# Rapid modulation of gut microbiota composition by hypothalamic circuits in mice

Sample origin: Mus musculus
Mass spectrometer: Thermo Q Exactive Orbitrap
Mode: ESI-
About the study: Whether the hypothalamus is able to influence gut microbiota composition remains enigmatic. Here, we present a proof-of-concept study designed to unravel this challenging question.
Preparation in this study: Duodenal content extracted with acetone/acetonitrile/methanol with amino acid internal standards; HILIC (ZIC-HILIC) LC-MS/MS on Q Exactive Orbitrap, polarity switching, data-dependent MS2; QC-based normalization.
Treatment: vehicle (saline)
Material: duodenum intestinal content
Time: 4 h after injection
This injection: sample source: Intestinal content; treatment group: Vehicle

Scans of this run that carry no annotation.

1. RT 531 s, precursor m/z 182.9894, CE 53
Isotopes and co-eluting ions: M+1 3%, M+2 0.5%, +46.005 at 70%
strong (>30%): 68.9959
medium (5-30%): 112.9871

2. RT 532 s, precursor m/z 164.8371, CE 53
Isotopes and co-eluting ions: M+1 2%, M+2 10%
strong (>30%): 164.8373
medium (5-30%): 91.9933
weak (<5%): 70.1201 84.1220 146.3730

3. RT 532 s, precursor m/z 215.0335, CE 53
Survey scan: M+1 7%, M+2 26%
strong (>30%): 91.9912 110.0733 110.9251 117.1333 177.0856

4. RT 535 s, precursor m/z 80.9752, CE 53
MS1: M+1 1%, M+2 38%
strong (>30%): 50.3238 52.2649 54.5746 56.1608 59.0622 67.5816

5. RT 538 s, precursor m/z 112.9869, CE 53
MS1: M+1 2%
strong (>30%): 68.9958

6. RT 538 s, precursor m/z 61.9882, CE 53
strong (>30%): 61.9883

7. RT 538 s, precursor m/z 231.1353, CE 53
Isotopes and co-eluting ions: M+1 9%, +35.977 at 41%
strong (>30%): 130.0888 187.1097
medium (5-30%): 68.9958 73.0410 91.9893 143.1202 228.0741 231.1358
weak (<5%): 112.9868 117.0394

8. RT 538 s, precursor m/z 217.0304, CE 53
strong (>30%): 59.0138 71.0139 91.9931 181.0726

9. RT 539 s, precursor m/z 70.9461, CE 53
strong (>30%): 56.0839 64.7051

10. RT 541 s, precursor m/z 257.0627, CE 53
strong (>30%): 77.0823 82.9320 91.9879 91.9938 121.1091 187.0201

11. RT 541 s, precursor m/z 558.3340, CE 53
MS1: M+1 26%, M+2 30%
strong (>30%): 78.9594 284.2679
medium (5-30%): 283.2644 509.3435
weak (<5%): 91.9908

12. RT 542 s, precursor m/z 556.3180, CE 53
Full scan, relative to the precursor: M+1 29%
strong (>30%): 78.9594 281.2488
medium (5-30%): 279.2336 506.3250 556.3151
weak (<5%): 91.9889
